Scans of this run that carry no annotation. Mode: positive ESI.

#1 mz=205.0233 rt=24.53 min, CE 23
>50%	205.0231
20-50%	88.9781
5-20%	63.0407,174.2242,176.8938

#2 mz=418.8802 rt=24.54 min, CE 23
>50%	55.5216,56.7367,59.6576,75.3046,82.2043,92.3587,92.8892,125.5652,173.0712,390.1703

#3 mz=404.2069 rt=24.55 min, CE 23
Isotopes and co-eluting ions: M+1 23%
>50%	100.0204,115.8479,154.0362,214.8263,401.3488

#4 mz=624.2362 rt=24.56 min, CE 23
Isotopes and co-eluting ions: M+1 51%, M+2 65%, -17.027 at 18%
>50%	228.9669,514.2332,578.5117,580.1997,583.9932,603.6636

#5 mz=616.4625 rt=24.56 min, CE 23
>50%	197.8931,202.0895,332.2007,385.1466
20-50%	328.1702

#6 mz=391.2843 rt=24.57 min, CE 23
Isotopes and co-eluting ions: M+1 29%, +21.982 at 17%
>50%	149.8427,179.8108,202.0894,228.9687,318.0049,389.3973
20-50%	59.0193,192.1865

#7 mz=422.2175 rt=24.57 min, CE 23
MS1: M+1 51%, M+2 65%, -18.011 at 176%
>50%	52.9854,80.0816,88.9779,92.9480,264.9257,314.7882,335.0941,340.0209,350.2400

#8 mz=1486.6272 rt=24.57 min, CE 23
>50%	202.0895,202.2034,514.3076,919.4672
20-50%	269.1633,400.2584

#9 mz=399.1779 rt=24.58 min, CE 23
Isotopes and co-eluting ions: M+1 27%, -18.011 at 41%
>50%	399.1775
<5%	79.9119,112.9018,202.0659

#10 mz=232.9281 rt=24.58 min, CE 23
>50%	107.9558,228.9676

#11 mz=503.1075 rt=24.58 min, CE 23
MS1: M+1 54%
>50%	299.0617,415.0371
20-50%	139.9909,141.1305,199.8634,281.0512,314.0010,359.0287

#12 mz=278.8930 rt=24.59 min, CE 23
>50%	228.9625
20-50%	92.8831,276.3151
5-20%	107.1008,210.0442,217.1970,270.8842

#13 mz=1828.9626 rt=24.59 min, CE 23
>50%	175.2599

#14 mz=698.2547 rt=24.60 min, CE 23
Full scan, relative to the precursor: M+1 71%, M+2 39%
>50%	80.9478,142.1572,202.0895,291.7002,295.1039,548.6671

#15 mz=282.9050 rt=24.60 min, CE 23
>50%	51.8245,55.8857,60.1084,62.2558,67.4780,70.0154,84.5550,116.3059,132.5255,268.9197

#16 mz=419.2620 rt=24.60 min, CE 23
>50%	52.0378,56.0445,56.9655,60.9742,113.9217,228.9662,261.8017,384.2202

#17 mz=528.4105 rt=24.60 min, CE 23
>50%	140.8885,145.0506,202.0893,228.9641,265.7029,401.1592,421.8376
20-50%	177.7873

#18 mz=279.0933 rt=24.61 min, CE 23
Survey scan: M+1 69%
>50%	279.0933
5-20%	228.9667
<5%	87.8865,235.8758,241.8805

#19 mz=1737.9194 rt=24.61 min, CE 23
>50%	160.7844,229.5493,341.9811,345.7432,392.7540,434.2080,1560.7191

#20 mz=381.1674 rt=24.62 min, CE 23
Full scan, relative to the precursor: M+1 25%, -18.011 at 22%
>50%	381.1669
5-20%	58.0538,147.0457,228.9622,308.9066,313.7209

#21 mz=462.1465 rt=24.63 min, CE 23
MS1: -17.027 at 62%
>50%	85.8656,100.0037,228.9669,287.0234,443.2270

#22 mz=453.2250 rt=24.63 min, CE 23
>50%	453.2247
20-50%	64.6975,76.1757,79.8165,89.4268,93.0136
5-20%	50.1634,72.4490,79.5500,85.8857,88.4929,115.4768,118.6893,179.6155

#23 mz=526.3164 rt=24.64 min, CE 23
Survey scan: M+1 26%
>50%	80.9709,140.1812,186.1943,228.9614,293.1086,385.2672,466.4464

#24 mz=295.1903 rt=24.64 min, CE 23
>50%	96.0795,100.9702,145.8329,223.7922,277.1138,295.1860

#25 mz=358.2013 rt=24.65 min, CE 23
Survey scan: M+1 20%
>50%	50.9891,51.9182,190.9808,228.9699
20-50%	92.1092,153.9659

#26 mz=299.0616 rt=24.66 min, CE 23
>50%	225.1276
20-50%	61.6705,68.3140,80.4351,99.7958,106.2413,116.2711,236.8194,267.4062,283.6579

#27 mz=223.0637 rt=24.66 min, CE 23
>50%	223.0637
5-20%	112.9793,172.9990

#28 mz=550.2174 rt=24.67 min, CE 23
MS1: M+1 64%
>50%	228.9658
20-50%	89.8636,152.9845,202.0895,250.3037,273.7000,351.7816
5-20%	531.8566

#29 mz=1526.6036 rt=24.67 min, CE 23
>50%	151.5091,196.9937,231.4014,242.7249,244.8024,266.6414,620.8454,1133.2928,1227.1920

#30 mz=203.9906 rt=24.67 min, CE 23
>50%	203.9907
5-20%	58.9687,59.9250,77.0273,84.9452,87.1163,152.0200,195.9732

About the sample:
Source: Homo sapiens
MS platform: Thermo Orbitrap Exploris 240
Preparation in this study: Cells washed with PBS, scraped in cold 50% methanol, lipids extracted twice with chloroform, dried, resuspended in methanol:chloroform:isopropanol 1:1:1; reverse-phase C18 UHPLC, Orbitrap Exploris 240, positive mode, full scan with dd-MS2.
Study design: Human fibroblasts were infected with HCMV or mock-infected and fed a deuterium-labeled LPC(17:0) tracer or ethanol vehicle. Lipids were extracted at 24, 48 and 72 hours post infection to measure PC synthesis via the Lands cycle.
This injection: treatment: HCMV infection (TB40/E-GFP); material: cultured fibroblast cells; time: 24 hours post infection; strain: HFF-hTERT fibroblasts
Title: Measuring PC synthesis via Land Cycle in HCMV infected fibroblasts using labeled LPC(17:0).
